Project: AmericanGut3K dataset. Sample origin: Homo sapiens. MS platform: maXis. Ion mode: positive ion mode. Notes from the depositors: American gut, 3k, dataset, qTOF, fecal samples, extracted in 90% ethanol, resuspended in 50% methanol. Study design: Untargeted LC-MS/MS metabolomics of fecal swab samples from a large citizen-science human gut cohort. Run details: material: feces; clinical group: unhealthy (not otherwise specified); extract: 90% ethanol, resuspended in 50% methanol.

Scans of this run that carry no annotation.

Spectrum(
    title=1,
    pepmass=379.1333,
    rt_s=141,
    Mz=np.array([207.0531, 261.1300, 277.0916, 291.1098, 319.0989, 319.1373, 320.1403, 321.1154, 377.0429, 377.1400, 379.1309]),
    y=np.array([0.069, 0.040, 0.050, 0.029, 0.023, 0.235, 0.032, 0.024, 0.021, 1.000, 0.610])
)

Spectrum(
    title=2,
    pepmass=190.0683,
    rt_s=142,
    Mz=np.array([98.0594, 116.9594, 117.0395, 135.0452, 139.0516, 148.0560, 148.9355, 159.0294, 161.0695, 163.0257, 167.9731, 168.0474, 180.0205, 190.0683]),
    y=np.array([0.121, 0.052, 0.097, 0.139, 0.118, 0.218, 0.058, 0.070, 0.309, 0.097, 0.052, 0.088, 0.082, 1.000])
)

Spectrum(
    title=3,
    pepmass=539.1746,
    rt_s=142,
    Mz=np.array([142.9396, 150.0630, 161.1343, 227.0891, 242.1207, 259.0195, 419.2253, 420.2256, 422.8891, 437.2546, 485.9656, 513.5055, 536.2356, 539.1746]),
    y=np.array([0.046, 0.024, 0.030, 0.032, 0.025, 0.023, 0.101, 0.073, 0.028, 0.021, 0.029, 0.024, 0.031, 1.000])
)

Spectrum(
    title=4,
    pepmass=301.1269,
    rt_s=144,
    Mz=np.array([171.1062, 188.9756, 206.0568, 225.0098, 237.9744, 243.0866, 247.9546, 253.1179, 259.0594, 268.1172, 279.0645, 280.0024, 280.0268, 301.1243]),
    y=np.array([0.023, 0.017, 0.021, 0.018, 0.018, 0.017, 0.019, 0.028, 0.019, 0.022, 0.024, 0.023, 0.019, 1.000])
)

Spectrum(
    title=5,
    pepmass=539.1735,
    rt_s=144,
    Mz=np.array([130.9989, 151.0441, 209.0673, 213.9882, 253.1065, 283.1114, 333.1759, 369.2233, 419.1605, 419.2278, 439.2419, 459.2103, 537.1999, 539.1752]),
    y=np.array([0.018, 0.023, 0.019, 0.042, 0.022, 0.025, 0.020, 0.025, 0.020, 0.159, 0.037, 0.031, 0.031, 1.000])
)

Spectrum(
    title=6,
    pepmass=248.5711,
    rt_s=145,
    Mz=np.array([78.0359, 95.0420, 106.0278, 109.0306, 124.0391, 125.0474, 130.0604, 134.9766, 173.0853, 226.9227, 231.0608, 238.0450, 242.0417, 246.9886]),
    y=np.array([0.043, 0.031, 0.226, 0.060, 1.000, 0.030, 0.044, 0.027, 0.047, 0.029, 0.035, 0.029, 0.038, 0.031])
)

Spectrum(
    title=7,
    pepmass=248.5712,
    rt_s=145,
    Mz=np.array([78.0310, 80.0486, 106.0264, 118.9943, 124.0383, 125.0407, 168.9875]),
    y=np.array([0.041, 0.030, 0.133, 0.024, 1.000, 0.084, 0.020])
)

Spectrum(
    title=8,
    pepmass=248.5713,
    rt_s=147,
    Mz=np.array([78.0371, 80.0494, 81.0301, 99.0440, 106.0291, 122.0235, 124.0387, 125.0434, 126.0476, 127.0377, 155.9713, 229.0527, 231.1676, 233.9888]),
    y=np.array([0.037, 0.029, 0.056, 0.030, 0.094, 0.038, 1.000, 0.115, 0.031, 0.028, 0.030, 0.026, 0.040, 0.038])
)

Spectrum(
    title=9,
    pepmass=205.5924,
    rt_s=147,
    Mz=np.array([100.9900, 124.9855, 126.0445, 139.0516, 145.0148, 148.0553, 160.0605, 161.0647, 163.0277, 164.0375, 181.0412, 183.0773, 184.0775, 189.0444]),
    y=np.array([0.088, 0.069, 0.210, 0.241, 0.192, 0.146, 0.068, 0.682, 0.354, 0.065, 0.203, 1.000, 0.083, 0.251])
)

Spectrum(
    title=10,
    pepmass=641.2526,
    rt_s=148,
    Mz=np.array([89.0594, 133.0849, 134.0888, 156.0112, 177.1112, 221.1371, 271.0298, 283.1706, 371.2266, 372.2304, 373.2361]),
    y=np.array([0.186, 0.242, 0.035, 0.119, 0.093, 0.036, 0.153, 0.027, 1.000, 0.144, 0.020])
)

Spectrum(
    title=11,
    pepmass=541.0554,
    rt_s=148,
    Mz=np.array([133.0860, 156.0118, 157.0142, 271.0308, 272.0333, 273.0274, 459.2775]),
    y=np.array([0.022, 0.481, 0.070, 1.000, 0.108, 0.046, 0.021])
)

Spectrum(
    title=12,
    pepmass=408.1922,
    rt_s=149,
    Mz=np.array([349.1825, 350.1845, 408.1917]),
    y=np.array([0.531, 0.089, 1.000])
)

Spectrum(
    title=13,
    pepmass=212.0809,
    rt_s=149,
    Mz=np.array([110.9899, 111.0461, 126.0443, 127.0470, 139.0505, 145.0159, 148.0564, 161.0113, 161.0659, 164.0344, 174.0790, 183.0806, 190.0683, 212.0797]),
    y=np.array([0.041, 0.045, 0.099, 0.048, 0.169, 0.066, 0.076, 0.056, 0.386, 0.056, 0.098, 0.279, 0.127, 1.000])
)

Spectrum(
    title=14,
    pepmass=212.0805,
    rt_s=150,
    Mz=np.array([128.0474, 139.0538, 146.0436, 147.0716, 148.0577, 161.0668, 165.0702, 165.1019, 166.0453, 174.0695, 183.0772, 184.0799, 209.7673, 212.0788]),
    y=np.array([0.062, 0.094, 0.075, 0.057, 0.097, 0.200, 0.064, 0.055, 0.059, 0.130, 0.322, 0.051, 0.085, 1.000])
)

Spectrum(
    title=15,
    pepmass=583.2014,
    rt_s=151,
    Mz=np.array([166.9987, 186.0812, 195.0581, 237.0653, 371.1692, 419.2231, 463.2496, 464.2550, 481.2621, 482.2712, 483.2768, 567.2717, 580.1727, 583.2009]),
    y=np.array([0.018, 0.022, 0.030, 0.021, 0.024, 0.019, 0.179, 0.044, 0.021, 0.019, 0.024, 0.019, 0.024, 1.000])
)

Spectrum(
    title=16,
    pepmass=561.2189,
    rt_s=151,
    Mz=np.array([138.9827, 187.1430, 218.1108, 261.0883, 343.9511, 370.8792, 375.0419, 470.4169, 476.3079, 478.0150, 481.2632, 482.2679, 520.2397, 559.2403]),
    y=np.array([0.067, 0.067, 0.094, 0.065, 0.060, 0.100, 0.071, 0.067, 0.065, 0.062, 1.000, 0.331, 0.060, 0.069])
)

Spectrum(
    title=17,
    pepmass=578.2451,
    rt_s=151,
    Mz=np.array([207.0535, 221.1353, 251.0807, 277.1002, 303.1157, 321.1223, 347.1379, 411.0394, 446.0620, 481.1071, 481.2635, 482.2695, 497.2346, 511.2455]),
    y=np.array([0.035, 0.034, 0.056, 0.055, 0.043, 0.047, 0.036, 0.037, 0.036, 0.049, 1.000, 0.286, 0.083, 0.035])
)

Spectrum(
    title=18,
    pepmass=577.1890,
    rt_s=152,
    Mz=np.array([115.0737, 233.1465, 251.0760, 277.0946, 299.1337, 397.1387, 442.5063, 443.1161, 477.3061, 481.2669, 482.2664, 495.2416, 497.2225, 574.1906]),
    y=np.array([0.084, 0.082, 0.087, 0.168, 0.091, 0.072, 0.087, 0.087, 0.065, 1.000, 0.243, 0.197, 0.091, 0.072])
)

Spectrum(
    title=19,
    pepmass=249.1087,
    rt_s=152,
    Mz=np.array([106.0261, 124.0383, 125.0356, 149.0952, 154.1251, 177.0214, 178.1426, 187.9787, 195.0312, 197.0620, 229.0515, 249.1108]),
    y=np.array([0.155, 1.000, 0.083, 0.051, 0.028, 0.025, 0.040, 0.025, 0.046, 0.031, 0.031, 0.162])
)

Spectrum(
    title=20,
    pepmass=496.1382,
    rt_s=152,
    Mz=np.array([80.0469, 106.0284, 124.0377, 126.0429, 192.0683, 250.0739, 253.0411, 373.1125, 386.7261, 407.1045, 420.9345, 435.0269, 489.3646, 496.1381]),
    y=np.array([0.079, 0.383, 0.832, 0.133, 0.086, 0.093, 0.070, 0.406, 0.082, 0.089, 0.082, 0.075, 0.084, 1.000])
)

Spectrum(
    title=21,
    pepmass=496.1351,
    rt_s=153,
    Mz=np.array([106.0285, 109.0300, 124.0383, 233.0708, 250.0680, 251.0795, 277.1057, 321.0594, 373.0986, 374.1032, 409.1764, 427.0113, 453.2028, 496.1378]),
    y=np.array([0.270, 0.107, 0.794, 0.082, 0.171, 0.100, 0.095, 0.069, 0.541, 0.151, 0.098, 0.093, 0.588, 1.000])
)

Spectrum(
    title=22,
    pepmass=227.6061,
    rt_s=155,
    Mz=np.array([89.0605, 139.0529, 145.0167, 148.0571, 160.9167, 161.0654, 163.0265, 181.0383, 183.0787, 189.0421, 200.1355, 205.0910, 207.0535, 225.0618]),
    y=np.array([0.051, 0.108, 0.176, 0.168, 0.040, 0.658, 0.259, 0.127, 0.257, 0.232, 0.055, 1.000, 0.431, 0.122])
)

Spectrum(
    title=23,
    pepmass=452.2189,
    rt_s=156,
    Mz=np.array([393.2088, 394.2143, 452.2179]),
    y=np.array([0.617, 0.100, 1.000])
)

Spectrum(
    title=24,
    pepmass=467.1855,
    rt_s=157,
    Mz=np.array([221.0740, 233.0745, 321.0114, 349.1833, 389.1804, 407.1907, 408.1860, 465.1926, 467.1865]),
    y=np.array([0.021, 0.033, 0.024, 0.046, 0.026, 0.107, 0.051, 1.000, 0.622])
)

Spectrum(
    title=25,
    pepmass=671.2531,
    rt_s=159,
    Mz=np.array([239.0563, 327.8459, 347.1725, 504.2735, 533.1366, 551.3276, 569.3123, 570.3076, 571.3200, 586.5594, 619.1026, 668.2574, 669.2752, 671.2554]),
    y=np.array([0.062, 0.047, 0.052, 0.047, 0.052, 0.096, 0.099, 0.063, 0.154, 0.067, 0.052, 0.065, 0.106, 1.000])
)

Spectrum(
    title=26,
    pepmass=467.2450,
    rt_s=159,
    Mz=np.array([101.1039, 171.0108, 243.0123, 349.1875, 350.1859, 355.0372, 407.1967, 418.1483, 419.9794, 430.0200, 431.1281, 450.2448, 465.1962, 467.2488]),
    y=np.array([0.031, 0.031, 0.053, 0.062, 0.030, 0.042, 0.066, 0.031, 0.030, 0.049, 0.029, 0.037, 1.000, 0.642])
)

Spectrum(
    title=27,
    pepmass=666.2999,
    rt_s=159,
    Mz=np.array([189.0403, 251.0870, 366.1059, 425.1611, 505.3322, 551.3152, 569.0856, 569.3154, 570.2244, 570.3137, 571.3167, 585.2826, 663.2679, 664.1918]),
    y=np.array([0.066, 0.062, 0.059, 0.065, 0.060, 0.102, 0.137, 1.000, 0.065, 0.358, 0.078, 0.121, 0.070, 0.060])
)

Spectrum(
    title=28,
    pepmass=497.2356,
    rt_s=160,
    Mz=np.array([124.0366, 373.0998, 451.2223, 495.2402, 497.2354]),
    y=np.array([0.040, 0.025, 0.017, 0.732, 1.000])
)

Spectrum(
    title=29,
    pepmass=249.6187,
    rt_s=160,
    Mz=np.array([106.0288, 124.0396, 145.0183, 161.0642, 163.0282, 181.0376, 183.0758, 189.0425, 196.0879, 205.0901, 207.0523, 227.1021, 228.1072, 233.0681]),
    y=np.array([0.130, 0.435, 0.153, 0.392, 0.271, 0.136, 0.278, 0.134, 0.108, 0.379, 0.440, 1.000, 0.127, 0.187])
)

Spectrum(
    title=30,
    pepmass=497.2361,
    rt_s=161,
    Mz=np.array([106.0280, 109.0270, 124.0383, 125.0404, 185.0680, 373.1025, 374.1050, 393.2198, 437.2296, 495.2398, 497.2368]),
    y=np.array([0.093, 0.015, 0.259, 0.019, 0.014, 0.184, 0.043, 0.013, 0.015, 0.651, 1.000])
)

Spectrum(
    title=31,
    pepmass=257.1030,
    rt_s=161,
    Mz=np.array([89.0590, 120.0134, 138.0334, 147.0385, 160.0476, 160.9903, 178.9953, 180.0018, 182.0597, 204.0716, 205.0164, 235.0890, 249.0440, 257.1025]),
    y=np.array([0.079, 0.101, 0.130, 0.374, 0.126, 0.092, 0.077, 0.095, 0.198, 0.205, 0.228, 0.194, 0.240, 1.000])
)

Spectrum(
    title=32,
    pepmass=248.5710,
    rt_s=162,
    Mz=np.array([78.0319, 106.0278, 107.0345, 124.0385, 125.0437, 161.0655, 177.0406, 183.0772, 189.0444, 205.0911, 207.0529, 225.0719, 227.1046, 233.0688]),
    y=np.array([0.038, 0.216, 0.068, 1.000, 0.048, 0.175, 0.035, 0.085, 0.104, 0.200, 0.125, 0.034, 0.407, 0.050])
)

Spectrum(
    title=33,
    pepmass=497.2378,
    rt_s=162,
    Mz=np.array([124.0385, 373.1013, 437.2361, 438.2410, 495.2411, 497.2384]),
    y=np.array([0.045, 0.033, 0.102, 0.026, 1.000, 0.173])
)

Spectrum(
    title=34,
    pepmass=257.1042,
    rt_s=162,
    Mz=np.array([147.0374, 160.0438, 160.9899, 161.0643, 178.9996, 183.0755, 204.9995, 205.0183, 205.0886, 218.1041, 227.1075, 239.0830, 251.0844, 257.1026]),
    y=np.array([0.545, 0.189, 0.157, 0.461, 0.234, 0.280, 0.220, 0.269, 0.528, 0.157, 0.290, 0.136, 0.252, 1.000])
)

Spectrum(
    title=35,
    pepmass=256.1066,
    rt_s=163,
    Mz=np.array([126.0454, 155.0431, 161.0648, 183.0791, 189.0429, 196.0876, 204.0750, 205.0194, 205.0714, 225.0891, 227.1051, 249.0396, 251.0846, 256.1086]),
    y=np.array([0.076, 0.108, 0.227, 0.147, 0.142, 0.089, 0.107, 0.105, 0.075, 0.091, 0.094, 0.082, 0.117, 1.000])
)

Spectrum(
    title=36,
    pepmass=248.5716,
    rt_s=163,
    Mz=np.array([106.0292, 109.0241, 119.0645, 124.0384, 125.0379, 126.0888, 161.0122, 174.0691, 189.0049, 189.0417, 207.0486, 227.1039, 233.0704, 240.1132]),
    y=np.array([0.134, 0.132, 0.073, 1.000, 0.119, 0.071, 0.081, 0.078, 0.081, 0.132, 0.132, 0.661, 0.170, 0.081])
)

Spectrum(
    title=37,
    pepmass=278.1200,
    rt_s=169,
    Mz=np.array([89.0580, 139.0518, 146.0475, 147.0405, 151.0292, 161.0625, 174.0710, 181.0579, 196.0874, 204.0739, 205.0161, 207.0513, 227.1071, 278.1193]),
    y=np.array([0.086, 0.084, 0.068, 0.076, 0.096, 0.075, 0.190, 0.067, 0.179, 0.079, 0.061, 0.100, 0.160, 1.000])
)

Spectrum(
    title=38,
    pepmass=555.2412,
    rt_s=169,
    Mz=np.array([126.1667, 162.0972, 233.0606, 404.2140, 414.0192, 417.2656, 437.2283, 453.2009, 489.4214, 495.2415, 514.1564, 553.1766, 553.2464, 555.2400]),
    y=np.array([0.036, 0.029, 0.034, 0.028, 0.028, 0.030, 0.041, 0.053, 0.035, 0.111, 0.029, 0.030, 0.760, 1.000])
)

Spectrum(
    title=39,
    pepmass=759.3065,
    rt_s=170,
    Mz=np.array([246.1215, 325.1272, 526.2881, 536.0789, 537.2569, 553.0893, 554.7650, 633.3306, 640.3913, 658.3650, 659.3789, 663.2975, 695.9579, 759.3047]),
    y=np.array([0.082, 0.075, 0.066, 0.062, 0.062, 0.073, 0.082, 0.066, 0.108, 0.137, 0.142, 0.064, 0.071, 1.000])
)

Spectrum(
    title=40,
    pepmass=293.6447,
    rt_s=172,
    Mz=np.array([145.0184, 161.0631, 163.0278, 189.0433, 205.0875, 207.0555, 218.1011, 227.1093, 233.0681, 240.1137, 249.1170, 251.0786, 271.1293, 277.0962]),
    y=np.array([0.240, 0.336, 0.337, 0.443, 0.204, 0.369, 0.311, 0.184, 0.566, 0.194, 0.324, 0.913, 1.000, 0.748])
)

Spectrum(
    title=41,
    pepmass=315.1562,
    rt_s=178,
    Mz=np.array([89.0583, 145.0161, 161.0617, 166.0922, 174.0694, 189.0442, 196.0866, 207.0555, 227.1022, 233.0677, 251.0790, 277.0967, 293.1450, 315.1572]),
    y=np.array([0.032, 0.039, 0.042, 0.037, 0.036, 0.053, 0.042, 0.042, 0.035, 0.050, 0.121, 0.069, 0.140, 1.000])
)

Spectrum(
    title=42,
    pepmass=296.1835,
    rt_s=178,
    Mz=np.array([80.0552, 87.0460, 89.0590, 102.0678, 124.0810, 133.0863, 134.0864, 155.0983, 177.1114, 203.8564, 213.1147, 250.1776, 292.9580, 293.8914]),
    y=np.array([0.211, 0.174, 1.000, 0.289, 0.233, 0.603, 0.174, 0.214, 0.506, 0.087, 0.106, 0.084, 0.118, 0.090])
)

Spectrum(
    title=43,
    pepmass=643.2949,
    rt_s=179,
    Mz=np.array([87.0425, 128.9485, 131.0485, 329.9720, 407.1883, 569.3167, 583.2970, 584.2893, 596.8828, 602.0266, 640.9753, 641.2973, 641.3660, 643.3003]),
    y=np.array([0.043, 0.042, 0.037, 0.054, 0.080, 0.039, 0.075, 0.069, 0.046, 0.053, 0.048, 1.000, 0.076, 0.623])
)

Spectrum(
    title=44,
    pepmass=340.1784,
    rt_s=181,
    Mz=np.array([89.0593, 128.0385, 177.1124, 188.1040, 337.1682, 337.6685, 338.1734, 338.6722, 340.1784]),
    y=np.array([0.011, 0.005, 0.010, 0.006, 0.006, 0.011, 0.054, 0.015, 1.000])
)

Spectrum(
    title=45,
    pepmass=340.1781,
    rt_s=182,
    Mz=np.array([89.0616, 133.0869, 137.0613, 145.0215, 184.0769, 247.8274, 251.0787, 282.8026, 294.1489, 302.3459, 317.1567, 337.6752, 338.1706, 340.1790]),
    y=np.array([0.007, 0.007, 0.007, 0.011, 0.007, 0.005, 0.009, 0.006, 0.007, 0.007, 0.006, 0.012, 0.048, 1.000])
)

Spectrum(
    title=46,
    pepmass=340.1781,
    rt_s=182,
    Mz=np.array([90.0511, 144.0077, 166.9852, 173.0754, 178.1125, 179.1429, 188.1017, 260.1773, 307.1293, 318.1133, 337.6809, 338.1748, 338.6729, 340.1784]),
    y=np.array([0.010, 0.012, 0.011, 0.010, 0.010, 0.010, 0.011, 0.011, 0.012, 0.016, 0.013, 0.037, 0.012, 1.000])
)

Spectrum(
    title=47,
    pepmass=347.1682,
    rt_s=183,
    Mz=np.array([84.0806, 87.0440, 89.0586, 133.1072, 136.9238, 145.0166, 151.0978, 157.0187, 167.0206, 188.1047, 240.0362, 240.1207, 272.1511, 347.1694]),
    y=np.array([0.050, 0.060, 0.121, 0.067, 0.054, 0.050, 0.067, 0.058, 0.062, 0.060, 0.060, 0.060, 0.054, 1.000])
)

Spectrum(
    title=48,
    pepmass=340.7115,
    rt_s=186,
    Mz=np.array([80.0542, 87.0429, 89.0588, 102.0672, 124.0800, 133.0853, 134.0913, 146.0913, 155.0993, 164.1035, 168.1105, 177.1115, 199.1264, 221.1382]),
    y=np.array([0.211, 0.082, 1.000, 0.249, 0.212, 0.932, 0.045, 0.092, 0.282, 0.057, 0.044, 0.393, 0.106, 0.080])
)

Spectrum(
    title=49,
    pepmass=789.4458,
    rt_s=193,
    Mz=np.array([87.0463, 89.0583, 133.0848, 377.0109, 416.6553, 540.2227, 599.6499, 680.1957, 724.3442, 769.4640, 785.4941, 786.5038, 787.5278, 789.4479]),
    y=np.array([0.014, 0.012, 0.021, 0.010, 0.010, 0.012, 0.010, 0.014, 0.010, 0.016, 0.051, 0.038, 0.013, 1.000])
)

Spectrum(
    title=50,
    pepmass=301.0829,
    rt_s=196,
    Mz=np.array([78.0352, 106.0285, 107.0331, 124.0380, 125.0430, 211.1441, 229.0563, 235.9751, 301.0823]),
    y=np.array([0.049, 0.486, 0.039, 1.000, 0.073, 0.024, 0.020, 0.021, 0.694])
)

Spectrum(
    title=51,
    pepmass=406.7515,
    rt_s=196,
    Mz=np.array([80.0568, 89.0602, 102.0644, 124.0817, 133.0858, 142.0909, 146.0938, 155.0993, 157.0935, 168.1069, 177.1136, 199.1247, 221.1375, 222.1473]),
    y=np.array([0.081, 0.823, 0.138, 0.479, 1.000, 0.140, 0.309, 0.299, 0.080, 0.170, 0.731, 0.171, 0.080, 0.101])
)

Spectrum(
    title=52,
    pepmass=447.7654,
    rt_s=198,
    Mz=np.array([89.0599, 133.0847, 144.0755, 166.0916, 177.1120, 188.1036, 210.1162, 221.1356, 232.1280, 254.1415, 309.1879, 428.2628, 439.2558, 439.7545]),
    y=np.array([0.917, 1.000, 0.261, 0.464, 0.295, 0.434, 0.336, 0.124, 0.272, 0.222, 0.123, 0.184, 0.625, 0.332])
)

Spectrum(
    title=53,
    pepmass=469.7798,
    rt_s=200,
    Mz=np.array([89.0585, 133.0857, 144.0771, 166.0894, 177.1111, 188.1046, 207.0577, 210.1189, 221.1387, 232.1289, 254.1426, 447.2325, 461.2692, 461.7715]),
    y=np.array([0.983, 1.000, 0.238, 0.351, 0.542, 0.498, 0.138, 0.286, 0.219, 0.211, 0.216, 0.202, 0.446, 0.409])
)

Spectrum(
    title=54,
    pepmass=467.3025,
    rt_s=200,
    Mz=np.array([89.0602, 133.0860, 144.0753, 166.0905, 177.1124, 188.1030, 210.1170, 221.1379, 232.1261, 243.1582, 450.2769, 458.7867, 461.2675, 465.2524]),
    y=np.array([0.623, 1.000, 0.214, 0.282, 0.377, 0.246, 0.196, 0.280, 0.258, 0.214, 0.237, 0.259, 0.448, 0.358])
)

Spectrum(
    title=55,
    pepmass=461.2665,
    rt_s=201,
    Mz=np.array([80.0544, 89.0598, 133.0865, 144.0779, 155.0987, 166.0901, 175.0943, 177.1130, 188.1023, 199.1249, 210.1157, 221.1400, 450.2708, 461.2611]),
    y=np.array([0.078, 0.885, 1.000, 0.236, 0.105, 0.185, 0.072, 0.390, 0.196, 0.128, 0.235, 0.310, 0.071, 0.065])
)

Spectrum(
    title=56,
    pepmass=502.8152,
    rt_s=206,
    Mz=np.array([80.0543, 87.0431, 89.0581, 103.0389, 133.0850, 134.0901, 144.0742, 166.0910, 177.1105, 188.1047, 199.1284, 210.1150, 221.1393, 309.1886]),
    y=np.array([0.117, 0.201, 0.693, 0.140, 1.000, 0.140, 0.195, 0.133, 0.488, 0.228, 0.124, 0.129, 0.254, 0.106])
)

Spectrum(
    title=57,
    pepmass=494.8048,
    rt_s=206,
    Mz=np.array([80.0545, 87.0429, 89.0594, 102.0671, 124.0776, 133.0863, 134.0859, 146.0951, 155.1013, 177.1108, 178.1128, 199.1271, 221.1375, 243.1501]),
    y=np.array([0.111, 0.132, 1.000, 0.146, 0.141, 0.687, 0.087, 0.110, 0.239, 0.527, 0.086, 0.178, 0.195, 0.126])
)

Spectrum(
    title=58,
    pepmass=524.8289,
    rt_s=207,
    Mz=np.array([87.0444, 89.0588, 133.0863, 144.0765, 166.0904, 177.1113, 188.1036, 199.1253, 210.1189, 221.1380, 232.1292, 243.1540, 516.3153, 523.2751]),
    y=np.array([0.194, 1.000, 0.890, 0.244, 0.161, 0.508, 0.379, 0.114, 0.165, 0.404, 0.106, 0.168, 0.104, 0.478])
)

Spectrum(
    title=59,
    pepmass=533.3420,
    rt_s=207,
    Mz=np.array([89.0592, 133.0843, 144.0755, 166.0897, 177.1122, 188.1011, 210.1143, 232.1272, 524.8290, 527.3087, 527.8057, 530.2573, 531.2578, 531.3000]),
    y=np.array([1.000, 0.864, 0.283, 0.233, 0.493, 0.329, 0.355, 0.224, 0.346, 0.672, 0.284, 0.198, 0.187, 0.269])
)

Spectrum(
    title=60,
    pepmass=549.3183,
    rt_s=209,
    Mz=np.array([87.0427, 89.0598, 133.0847, 144.0775, 155.0986, 166.0903, 177.1115, 188.1050, 210.1115, 221.1389, 232.1292, 254.1412, 547.3505, 549.3206]),
    y=np.array([0.108, 0.999, 1.000, 0.235, 0.097, 0.276, 0.538, 0.244, 0.170, 0.335, 0.172, 0.099, 0.135, 0.143])
)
